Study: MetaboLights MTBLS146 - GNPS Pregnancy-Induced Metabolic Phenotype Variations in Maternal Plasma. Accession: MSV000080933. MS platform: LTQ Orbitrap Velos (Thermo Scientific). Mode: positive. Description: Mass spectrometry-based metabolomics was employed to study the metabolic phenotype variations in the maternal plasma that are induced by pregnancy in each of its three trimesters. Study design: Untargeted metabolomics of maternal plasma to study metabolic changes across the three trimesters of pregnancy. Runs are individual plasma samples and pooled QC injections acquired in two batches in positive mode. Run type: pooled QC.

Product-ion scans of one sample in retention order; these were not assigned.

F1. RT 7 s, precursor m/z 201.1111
MZ = { 111.123,129.070,147.080,155.010,157.066,165.158,169.045,173.046,183.095 };
abundance = { 309,1000,63,41,38,28,204,59,987 };

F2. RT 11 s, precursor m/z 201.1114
MZ = { 101.066,111.081,129.038,147.027,155.005,157.095,165.109,168.989,173.030,183.049 };
abundance = { 45,299,988,71,32,30,26,225,52,1000 };

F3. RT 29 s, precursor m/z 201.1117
MZ = { 101.116,111.078,129.101,147.070,153.135,155.104,157.010,165.202,168.998,173.055,183.100 };
abundance = { 37,282,1000,73,26,36,25,25,190,57,964 };

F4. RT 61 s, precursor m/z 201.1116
MZ = { 101.110,111.076,129.104,147.065,155.130,157.082,165.185,169.042,173.117,183.106 };
abundance = { 40,312,995,72,27,23,22,188,43,1000 };

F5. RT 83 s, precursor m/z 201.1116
MZ = { 101.079,111.086,129.072,147.038,153.076,154.962,165.100,168.983,173.035,183.097 };
abundance = { 46,313,979,73,22,33,22,151,28,1000 };

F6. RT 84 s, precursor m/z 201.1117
MZ = { 111.103,129.092,147.102,155.032,165.108,169.019,173.074,183.120 };
abundance = { 291,1000,63,24,26,139,33,983 };

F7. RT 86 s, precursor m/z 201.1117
MZ = { 111.089,129.093,147.044,153.119,155.035,156.957,165.060,168.975,173.099,183.077 };
abundance = { 298,992,80,23,69,32,25,165,30,1000 };

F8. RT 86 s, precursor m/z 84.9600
MZ = { 56.009,57.038,58.043,59.069,67.096,71.069,73.075 };
abundance = { 37,1000,21,53,436,53,33 };

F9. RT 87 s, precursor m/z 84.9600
MZ = { 55.052,57.104,59.067,67.200,71.233,73.090 };
abundance = { 219,1000,36,325,453,81 };

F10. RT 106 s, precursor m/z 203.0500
MZ = { 81.055,83.042,113.127,143.062,160.168,185.218 };
abundance = { 165,204,39,1000,76,114 };

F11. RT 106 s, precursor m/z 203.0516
MZ = { 81.054,83.022,113.115,129.168,129.888,143.051,185.070 };
abundance = { 46,68,34,1000,21,388,64 };

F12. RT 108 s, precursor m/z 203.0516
MZ = { 81.003,82.947,143.089,160.084,171.054,185.076 };
abundance = { 33,57,1000,25,28,207 };

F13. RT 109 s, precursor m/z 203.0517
MZ = { 143.017,144.102,175.154,185.085 };
abundance = { 1000,24,32,358 };

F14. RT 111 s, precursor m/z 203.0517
MZ = { 83.093,87.995,113.152,143.047,174.945,185.067 };
abundance = { 55,32,159,1000,32,164 };

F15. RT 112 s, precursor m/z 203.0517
MZ = { 88.014,105.118,113.137,116.995,143.101,159.998,185.197,186.048 };
abundance = { 113,73,62,80,1000,26,233,162 };

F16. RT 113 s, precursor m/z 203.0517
MZ = { 83.110,88.080,113.035,117.058,143.065,159.108,160.092,174.901,185.063,185.986 };
abundance = { 32,131,21,67,1000,37,113,21,203,64 };

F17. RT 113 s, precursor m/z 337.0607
MZ = { 132.072,138.126,146.053,160.064,175.066,177.973,203.117,204.011,205.005,213.188,217.099,221.083,233.087,235.126,247.110,275.132,277.077,279.145,291.106,293.130,319.105 };
abundance = { 84,65,47,35,220,43,1000,703,21,29,649,121,185,39,896,60,33,598,148,119,21 };

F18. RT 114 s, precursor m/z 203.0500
MZ = { 88.052,105.062,113.097,117.041,143.095,150.044,159.985,167.070,185.042,186.094 };
abundance = { 340,241,171,34,1000,68,218,29,715,197 };

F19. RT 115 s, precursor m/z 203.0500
MZ = { 83.040,88.076,105.032,113.082,115.147,116.111,117.056,143.092,147.088,158.145,159.208,160.048,172.157,175.150,185.080,186.077 };
abundance = { 69,487,290,65,61,643,82,1000,25,792,73,216,144,27,460,399 };

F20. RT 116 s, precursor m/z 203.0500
MZ = { 83.111,88.091,115.112,117.042,143.040,158.143,160.037,172.139,175.076,185.082,186.087 };
abundance = { 36,784,415,40,370,791,117,1000,37,175,216 };

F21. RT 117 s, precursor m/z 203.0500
MZ = { 70.082,88.113,113.108,116.075,133.074,143.003,158.100,159.042,172.091,175.084,185.029,186.120 };
abundance = { 39,384,22,404,323,121,558,20,1000,25,95,43 };

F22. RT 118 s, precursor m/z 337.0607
MZ = { 132.091,138.071,146.046,160.129,175.047,178.020,189.087,190.119,203.096,204.019,204.983,213.051,217.060,221.069,233.069,235.218,247.088,275.078,277.074,278.132,279.104,291.075,293.123,319.157 };
abundance = { 77,68,47,31,250,47,22,22,1000,736,23,26,638,111,213,39,895,76,31,29,633,140,108,28 };

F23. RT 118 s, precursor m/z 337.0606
MZ = { 132.014,138.081,146.033,160.033,175.070,178.030,189.977,203.058,204.012,213.063,217.057,221.086,233.053,235.132,247.088,248.001,261.110,275.203,277.132,278.090,279.118,280.123,291.102,293.140,319.130 };
abundance = { 81,72,50,30,248,41,25,1000,743,26,638,113,192,31,922,41,21,69,28,23,590,22,157,120,25 };

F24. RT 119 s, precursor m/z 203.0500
MZ = { 88.122,100.048,105.115,114.082,115.154,116.080,126.132,129.043,130.086,139.037,143.085,158.144,172.167,185.112,186.111,188.112 };
abundance = { 398,573,29,56,240,426,214,62,27,41,568,716,1000,580,106,35 };

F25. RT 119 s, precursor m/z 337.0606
MZ = { 132.048,138.103,146.057,160.031,175.078,178.039,189.198,203.075,204.033,205.087,213.100,217.081,218.109,221.084,233.090,235.135,247.119,248.141,261.166,275.142,277.098,278.160,279.153,291.121,293.154 };
abundance = { 86,97,48,35,228,40,23,988,781,37,31,716,23,117,215,27,1000,38,24,78,34,23,659,172,135 };

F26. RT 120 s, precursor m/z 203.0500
MZ = { 88.101,100.079,113.154,116.130,117.152,126.117,130.101,143.082,144.161,160.060,167.110,170.997,172.076,173.021,175.066,185.038,186.099 };
abundance = { 362,338,104,509,134,110,60,632,38,198,25,24,1000,48,26,872,205 };

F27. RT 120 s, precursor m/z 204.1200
MZ = { 60.047,85.019,144.149,145.007 };
abundance = { 121,1000,66,833 };

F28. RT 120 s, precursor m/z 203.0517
MZ = { 70.021,72.060,83.027,88.082,100.091,105.074,111.051,113.123,115.117,116.094,117.031,126.109,130.088,132.138,133.106,143.075,146.030,147.192,158.145,159.109,160.044,172.084,173.047,175.073,185.158,186.079,188.015,190.942 };
abundance = { 91,68,31,477,98,96,27,143,105,469,43,48,21,24,288,1000,47,69,240,206,62,644,46,135,737,308,22,80 };

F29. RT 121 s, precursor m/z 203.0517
MZ = { 83.099,84.118,88.097,90.071,100.132,113.036,115.104,116.134,126.124,129.072,133.147,143.143,158.085,159.157,160.168,185.096,186.145 };
abundance = { 172,26,235,24,163,30,156,344,100,75,201,1000,280,86,164,388,148 };

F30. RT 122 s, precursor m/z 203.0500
MZ = { 83.104,113.075,117.046,141.101,143.051,147.191,158.154,159.160,160.155,161.092,172.152,175.171,185.107,186.123 };
abundance = { 40,55,146,24,1000,45,540,35,171,34,874,22,738,154 };

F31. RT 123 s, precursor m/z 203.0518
MZ = { 82.965,88.106,104.941,113.120,115.105,116.154,116.954,118.159,125.147,130.154,143.048,160.034,172.114,185.043 };
abundance = { 36,386,32,92,101,449,75,36,95,56,1000,73,389,457 };

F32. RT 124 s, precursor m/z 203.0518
MZ = { 83.050,88.091,104.955,133.145,143.163,158.203,160.195,172.163,173.129,185.101 };
abundance = { 71,542,40,237,1000,565,86,546,75,576 };

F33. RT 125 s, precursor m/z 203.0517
MZ = { 71.065,88.086,99.073,100.135,112.989,116.153,117.156,126.035,133.165,142.997,146.071,158.114,159.058,160.071,161.184,172.129,174.171,174.998,184.965,185.988,188.018 };
abundance = { 22,279,29,214,52,256,38,78,101,1000,43,323,56,145,91,427,76,23,357,107,24 };

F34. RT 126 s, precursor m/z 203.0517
MZ = { 83.060,105.072,113.064,117.031,126.131,133.153,143.112,145.132,149.967,158.102,159.066,160.078,172.104,185.180,186.063 };
abundance = { 82,132,51,21,27,322,1000,31,39,437,34,89,448,415,198 };

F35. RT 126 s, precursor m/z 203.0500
MZ = { 88.124,103.140,121.048,128.149,130.115,143.055,145.138,146.105,150.041,159.143,160.127,165.068,171.161,172.103,172.930,185.129 };
abundance = { 472,24,42,29,35,1000,43,70,43,38,73,26,44,561,46,800 };

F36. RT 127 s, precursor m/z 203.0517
MZ = { 68.044,83.111,100.137,113.137,115.147,116.083,117.095,126.165,128.168,133.086,140.113,143.058,158.185,160.017,172.183,185.122,186.038 };
abundance = { 63,58,252,65,238,297,49,72,25,227,20,1000,444,125,382,790,392 };

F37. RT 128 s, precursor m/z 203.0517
MZ = { 88.121,104.930,117.100,118.110,126.143,143.132,155.124,159.170,160.023,165.113,172.127,173.153,185.084,186.179,188.144 };
abundance = { 589,26,28,49,136,1000,56,138,190,33,812,52,731,492,82 };

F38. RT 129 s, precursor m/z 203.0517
MZ = { 71.089,83.048,100.083,105.131,117.087,126.148,136.129,143.083,144.189,158.143,159.151,160.085,172.193,175.164,185.102,186.146 };
abundance = { 109,36,335,67,37,30,21,1000,37,886,154,21,711,42,441,189 };

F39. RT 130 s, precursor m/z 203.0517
MZ = { 70.045,87.991,100.140,105.039,113.132,116.129,143.122,144.158,158.035,159.094,160.074,172.186,175.171,185.111,186.090 };
abundance = { 49,262,474,75,150,209,1000,73,422,31,40,791,127,519,327 };

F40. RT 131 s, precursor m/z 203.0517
MZ = { 71.057,105.068,113.128,115.092,116.153,126.104,143.087,145.115,146.112,158.206,160.064,172.142,175.147,185.196,186.125,187.002 };
abundance = { 20,45,111,249,415,180,1000,30,53,522,161,871,148,401,288,68 };
